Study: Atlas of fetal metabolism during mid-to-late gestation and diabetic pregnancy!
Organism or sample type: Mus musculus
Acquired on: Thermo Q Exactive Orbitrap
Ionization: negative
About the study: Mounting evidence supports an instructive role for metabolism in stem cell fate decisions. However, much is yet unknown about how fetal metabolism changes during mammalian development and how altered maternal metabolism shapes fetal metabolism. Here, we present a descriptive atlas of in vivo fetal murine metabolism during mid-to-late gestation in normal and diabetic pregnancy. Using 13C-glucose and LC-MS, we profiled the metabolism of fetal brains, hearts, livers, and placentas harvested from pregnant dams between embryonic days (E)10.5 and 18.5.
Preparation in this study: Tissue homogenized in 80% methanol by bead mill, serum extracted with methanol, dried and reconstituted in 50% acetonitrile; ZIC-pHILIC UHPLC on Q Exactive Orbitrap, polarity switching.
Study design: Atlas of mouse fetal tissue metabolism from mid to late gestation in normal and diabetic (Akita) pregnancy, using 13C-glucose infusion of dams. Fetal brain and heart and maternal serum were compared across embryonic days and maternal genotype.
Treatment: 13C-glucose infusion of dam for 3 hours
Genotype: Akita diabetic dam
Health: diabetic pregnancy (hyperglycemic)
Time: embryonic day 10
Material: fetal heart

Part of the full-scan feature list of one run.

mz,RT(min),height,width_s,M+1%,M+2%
123.9988,7.47,2.4e5,22,-,-
123.9948,7.47,1.6e5,28,-,-
131.0338,7.47,1.3e5,44,-,-
309.0877,7.47,1.2e5,22,-,-
249.0336,7.47,7.0e4,16,-,-
123.0474,7.47,6.9e4,32,-,-
312.0866,7.47,5.3e4,19,-,-
137.0265,7.47,5.0e4,101,-,-
185.0447,7.47,4.5e4,44,-,-
144.0373,7.47,4.4e4,16,-,-
103.0299,7.47,4.1e4,16,-,-
371.0833,7.47,3.7e4,38,-,-
182.9800,7.47,3.5e4,28,-,-
156.1021,7.47,2.4e4,35,-,-
163.9990,7.52,2.2e5,35,-,-
325.1252,7.52,2.1e5,25,29,26
288.0759,7.52,1.8e5,22,25,25
374.0366,7.52,1.7e5,28,-,-
190.0138,7.52,1.5e5,25,-,-
999.1099,7.52,1.4e5,22,-,-
232.0822,7.52,1.0e5,22,-,-
811.5882,7.52,8.7e4,13,64,-
125.9864,7.52,8.3e4,19,-,-
102.0266,7.52,8.2e4,32,-,-
294.0960,7.52,6.2e4,19,-,-
207.9892,7.52,5.6e4,28,-,-
106.9796,7.52,5.2e4,22,-,-
199.1697,7.52,5.2e4,120,-,-
73.5673,7.52,5.0e4,19,-,-
186.1130,7.52,4.7e4,78,-,-
182.9464,7.52,4.6e4,78,-,-
197.9748,7.52,4.4e4,31,-,-
874.5957,7.52,4.2e4,13,-,-
270.0290,7.52,3.9e4,25,-,-
110.0236,7.52,3.3e4,53,-,-
171.0192,7.52,3.1e4,25,-,-
124.0137,7.58,2.8e5,25,-,-
124.0269,7.58,2.8e5,16,-,-
146.0237,7.58,1.3e5,32,-,-
145.0416,7.58,1.1e5,25,-,-
250.0204,7.58,9.1e4,25,-,-
331.1453,7.58,7.8e4,22,-,-
121.0398,7.58,5.9e4,31,-,-
896.0763,7.58,5.5e4,25,-,-
309.1094,7.58,4.8e4,16,-,-
128.0064,7.58,4.6e4,16,-,-
165.0291,7.58,2.3e4,22,-,-
127.0502,7.63,3.2e5,25,12,-
349.0658,7.63,1.4e5,19,34,-
170.0450,7.63,1.3e5,28,-,-
182.9883,7.63,1.2e5,41,-,-
146.0580,7.63,9.6e4,19,-,-
276.0853,7.63,9.5e4,22,-,-
771.0626,7.63,8.8e4,28,-,-
596.0851,7.63,8.2e4,22,-,-
110.0071,7.63,8.1e4,19,-,-
167.9964,7.63,7.5e4,22,-,-
249.0667,7.63,7.0e4,25,-,-
771.1218,7.63,5.9e4,16,-,-
165.0252,7.63,5.5e4,13,-,-
351.0724,7.63,5.4e4,22,-,-
846.1150,7.63,4.9e4,16,-,-
184.9867,7.63,4.2e4,28,-,-
125.0344,7.63,4.2e4,16,-,-
94.9917,7.63,2.5e4,19,-,-
540.0535,7.69,3.3e5,19,24,-
787.1167,7.69,3.1e5,22,33,15
270.0655,7.69,2.7e5,28,26,23
279.0770,7.69,2.2e5,41,-,-
173.0446,7.69,1.7e5,44,-,-
912.1314,7.69,1.3e5,22,-,-
182.9549,7.69,1.2e5,57,-,-
183.0295,7.69,1.1e5,25,-,-
721.0997,7.69,1.1e5,19,-,-
73.5681,7.69,1.0e5,16,-,-
646.0486,7.69,1.0e5,28,-,-
311.1096,7.69,9.4e4,19,-,-
257.1030,7.69,8.8e4,19,-,-
365.1356,7.69,8.5e4,25,-,-
395.0799,7.69,8.2e4,19,-,-
80.9639,7.69,8.1e4,79,-,-
167.0428,7.69,6.6e4,28,-,-
241.0116,7.69,5.8e4,19,-,-
188.1032,7.69,5.7e4,19,-,-
182.9967,7.69,5.6e4,72,-,-
173.0348,7.69,5.5e4,28,-,-
209.0087,7.69,4.9e4,25,-,-
667.1196,7.69,4.8e4,22,-,-
184.9518,7.69,4.0e4,138,-,-
111.0189,7.69,3.7e4,47,-,-
210.0403,7.69,3.6e4,37,-,-
317.1297,7.69,3.5e4,16,-,-
202.0717,7.69,3.2e4,25,-,-
113.0345,7.74,2.6e5,22,-,-
521.0332,7.74,2.0e5,35,-,-
320.0655,7.74,1.9e5,25,-,-
114.0186,7.74,1.1e5,22,-,-
164.9948,7.74,9.2e4,19,-,-
396.0185,7.74,7.7e4,35,-,-
256.0609,7.74,6.5e4,22,-,-
